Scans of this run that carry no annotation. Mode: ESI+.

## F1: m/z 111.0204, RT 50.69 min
Dominant (over 50%) | 88.005,97.010
Intermediate (10 to 50%) | 106.015
Minor (up to 10%) | 57.936,78.995,78.999,92.010,111.021

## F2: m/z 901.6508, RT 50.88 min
Dominant (over 50%) | 455.313,469.329,483.343
Intermediate (10 to 50%) | 92.011,441.298
Minor (up to 10%) | 73.020,80.090,82.041,494.832,643.237,666.810,681.595,765.727,782.681

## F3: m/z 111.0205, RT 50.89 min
Dominant (over 50%) | 97.010
Intermediate (10 to 50%) | 88.005,106.015
Minor (up to 10%) | 78.995,111.021

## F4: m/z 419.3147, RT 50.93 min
Dominant (over 50%) | 57.071,71.086,85.102,149.023
Minor (up to 10%) | 53.003,127.148,167.034

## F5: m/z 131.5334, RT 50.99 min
Dominant (over 50%) | 62.930,88.005,97.010,121.966
Intermediate (10 to 50%) | 86.097,106.015
Minor (up to 10%) | 92.013,114.146,115.964

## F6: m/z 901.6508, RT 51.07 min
Dominant (over 50%) | 455.313,469.328
Intermediate (10 to 50%) | 441.298,483.345
Minor (up to 10%) | 92.012,332.851,383.969,719.047

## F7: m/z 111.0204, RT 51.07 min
Dominant (over 50%) | 97.010
Intermediate (10 to 50%) | 88.005,106.015
Minor (up to 10%) | 78.995,79.000,111.021

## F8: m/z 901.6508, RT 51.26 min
Dominant (over 50%) | 455.312,469.328
Intermediate (10 to 50%) | 441.297,483.346
Minor (up to 10%) | 63.941,68.926,92.012,329.171,455.247,623.436,681.623,816.544

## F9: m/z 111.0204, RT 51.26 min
Dominant (over 50%) | 97.010
Intermediate (10 to 50%) | 88.005,106.015
Minor (up to 10%) | 111.021

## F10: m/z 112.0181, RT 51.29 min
Dominant (over 50%) | 98.008
Intermediate (10 to 50%) | 89.002,107.013
Minor (up to 10%) | 52.984,81.967,92.013,97.010

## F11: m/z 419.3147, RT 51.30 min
Dominant (over 50%) | 57.071,71.086,149.023
Intermediate (10 to 50%) | 85.102
Minor (up to 10%) | 53.003,127.148,167.033,275.164,293.175

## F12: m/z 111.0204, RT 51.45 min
Dominant (over 50%) | 97.010
Intermediate (10 to 50%) | 88.005,106.015
Minor (up to 10%) | 78.995,111.021

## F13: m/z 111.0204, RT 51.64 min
Dominant (over 50%) | 97.010
Intermediate (10 to 50%) | 88.005,106.015
Minor (up to 10%) | 78.995,92.012,111.021

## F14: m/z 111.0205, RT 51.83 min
Dominant (over 50%) | 97.010
Intermediate (10 to 50%) | 88.005,106.015
Minor (up to 10%) | 78.995,79.000,111.021

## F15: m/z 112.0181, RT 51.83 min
Dominant (over 50%) | 98.008
Intermediate (10 to 50%) | 89.002,107.013
Minor (up to 10%) | 55.963,88.005,97.010

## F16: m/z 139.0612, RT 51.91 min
Dominant (over 50%) | 69.046,116.972,139.061
Intermediate (10 to 50%) | 57.936,115.964
Minor (up to 10%) | 52.074,63.933,98.962,111.067,112.051,121.051

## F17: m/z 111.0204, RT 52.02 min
Dominant (over 50%) | 97.010
Intermediate (10 to 50%) | 88.005,106.015
Minor (up to 10%) | 78.995,92.012,111.021

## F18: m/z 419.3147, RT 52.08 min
Dominant (over 50%) | 71.086,149.023
Intermediate (10 to 50%) | 57.071,85.102
Minor (up to 10%) | 53.003,92.010,121.029

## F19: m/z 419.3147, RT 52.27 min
Dominant (over 50%) | 71.086,149.023
Intermediate (10 to 50%) | 57.071,85.102
Minor (up to 10%) | 53.003

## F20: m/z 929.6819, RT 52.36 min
Dominant (over 50%) | 469.328,483.343
Intermediate (10 to 50%) | 497.357
Minor (up to 10%) | 72.903,78.078,86.042,116.155,455.312,681.571

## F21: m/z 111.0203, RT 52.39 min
Dominant (over 50%) | 97.010
Intermediate (10 to 50%) | 88.005,106.015
Minor (up to 10%) | 78.995,92.011,111.021

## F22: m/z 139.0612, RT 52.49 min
Dominant (over 50%) | 69.046,116.972,139.061
Intermediate (10 to 50%) | 57.936,115.964
Minor (up to 10%) | 92.013,111.067,115.998,121.040

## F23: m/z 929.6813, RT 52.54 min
Dominant (over 50%) | 469.327,483.343
Intermediate (10 to 50%) | 92.012,497.360
Minor (up to 10%) | 681.652

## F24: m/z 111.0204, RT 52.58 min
Dominant (over 50%) | 97.010
Intermediate (10 to 50%) | 88.005,106.015
Minor (up to 10%) | 78.995,78.999,92.013,111.021

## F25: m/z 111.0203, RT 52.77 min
Dominant (over 50%) | 97.010
Intermediate (10 to 50%) | 88.005,106.015
Minor (up to 10%) | 78.995,79.000,92.010,111.021

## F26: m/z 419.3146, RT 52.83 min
Dominant (over 50%) | 71.086,149.023
Intermediate (10 to 50%) | 57.071,85.102
Minor (up to 10%) | 53.003,73.950,84.013,92.014,167.034,191.771

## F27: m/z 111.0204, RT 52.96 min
Dominant (over 50%) | 97.010
Intermediate (10 to 50%) | 88.005,106.015
Minor (up to 10%) | 57.936,78.995,111.021

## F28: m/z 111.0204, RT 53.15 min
Dominant (over 50%) | 97.010
Intermediate (10 to 50%) | 88.005,106.015
Minor (up to 10%) | 111.021

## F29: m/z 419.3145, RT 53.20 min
Dominant (over 50%) | 71.086,149.023
Intermediate (10 to 50%) | 57.071,85.102
Minor (up to 10%) | 53.003,55.896,135.954,228.269

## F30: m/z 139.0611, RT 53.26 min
Dominant (over 50%) | 69.045,116.972,139.061
Intermediate (10 to 50%) | 57.936,92.013,115.964
Minor (up to 10%) | 111.067,127.981,133.975

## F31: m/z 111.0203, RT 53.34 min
Dominant (over 50%) | 88.005,97.010
Intermediate (10 to 50%) | 106.015
Minor (up to 10%) | 78.995,79.000,92.013,111.021

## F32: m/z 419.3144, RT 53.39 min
Dominant (over 50%) | 71.086,149.023
Intermediate (10 to 50%) | 57.071,85.102
Minor (up to 10%) | 114.840,299.061,366.720

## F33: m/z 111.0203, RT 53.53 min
Dominant (over 50%) | 97.010
Intermediate (10 to 50%) | 88.005,106.015
Minor (up to 10%) | 78.995,92.011,111.021

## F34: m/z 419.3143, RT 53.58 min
Dominant (over 50%) | 57.071,71.086,149.023
Intermediate (10 to 50%) | 85.102
Minor (up to 10%) | 52.079,125.952,322.325

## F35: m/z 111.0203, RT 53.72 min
Dominant (over 50%) | 97.010
Intermediate (10 to 50%) | 88.005,106.015
Minor (up to 10%) | 78.995,92.012,111.021

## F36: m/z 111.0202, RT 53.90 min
Dominant (over 50%) | 97.010
Intermediate (10 to 50%) | 88.005,106.015
Minor (up to 10%) | 78.995,79.000,92.010,111.021

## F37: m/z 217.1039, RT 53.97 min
Dominant (over 50%) | 217.104
Intermediate (10 to 50%) | 92.011
Minor (up to 10%) | 111.093,133.157,190.848

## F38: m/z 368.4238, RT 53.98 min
Dominant (over 50%) | 368.425
Intermediate (10 to 50%) | 92.009,92.015
Minor (up to 10%) | 54.900,60.081,66.882,78.887,78.925,202.101,285.769,347.059

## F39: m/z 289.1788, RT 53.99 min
Dominant (over 50%) | 57.071,71.086,85.102
Intermediate (10 to 50%) | 149.023
Minor (up to 10%) | 53.003,72.976,92.011,147.160

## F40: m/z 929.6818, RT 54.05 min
Dominant (over 50%) | 469.328,483.344
Intermediate (10 to 50%) | 681.520
Minor (up to 10%) | 92.010,128.941,236.016,270.110,644.025,671.590

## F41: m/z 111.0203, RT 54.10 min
Dominant (over 50%) | 97.010
Intermediate (10 to 50%) | 88.005,106.015
Minor (up to 10%) | 63.072,92.012

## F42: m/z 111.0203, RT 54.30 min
Dominant (over 50%) | 97.010
Intermediate (10 to 50%) | 88.005,106.015
Minor (up to 10%) | 78.999,92.012,111.021

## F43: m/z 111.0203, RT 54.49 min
Dominant (over 50%) | 97.010
Intermediate (10 to 50%) | 88.005,106.015
Minor (up to 10%) | 67.025,78.995,92.014,106.910

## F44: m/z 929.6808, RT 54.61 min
Dominant (over 50%) | 469.328,483.344
Intermediate (10 to 50%) | 92.012
Minor (up to 10%) | 336.093,445.307,494.792,614.889

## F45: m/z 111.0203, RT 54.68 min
Dominant (over 50%) | 97.010
Intermediate (10 to 50%) | 88.005,106.015
Minor (up to 10%) | 55.972,92.011,111.020

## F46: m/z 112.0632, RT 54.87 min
Dominant (over 50%) | 70.053
Intermediate (10 to 50%) | 71.037,112.063
Minor (up to 10%) | 55.019,70.030,83.061,86.024,97.040

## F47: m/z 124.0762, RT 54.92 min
Dominant (over 50%) | 82.053,83.056
Intermediate (10 to 50%) | 83.050

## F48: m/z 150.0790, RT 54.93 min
Dominant (over 50%) | 67.030,68.033
Intermediate (10 to 50%) | 68.027
Minor (up to 10%) | 85.040

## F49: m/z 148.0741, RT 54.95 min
Dominant (over 50%) | 66.035,107.061
Intermediate (10 to 50%) | 66.022,67.030,125.071
Minor (up to 10%) | 69.965,80.050,106.048,130.029

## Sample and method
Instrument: Q Exactive
Method: iterative inclusion list acquisition
Material: sewage sludge
Data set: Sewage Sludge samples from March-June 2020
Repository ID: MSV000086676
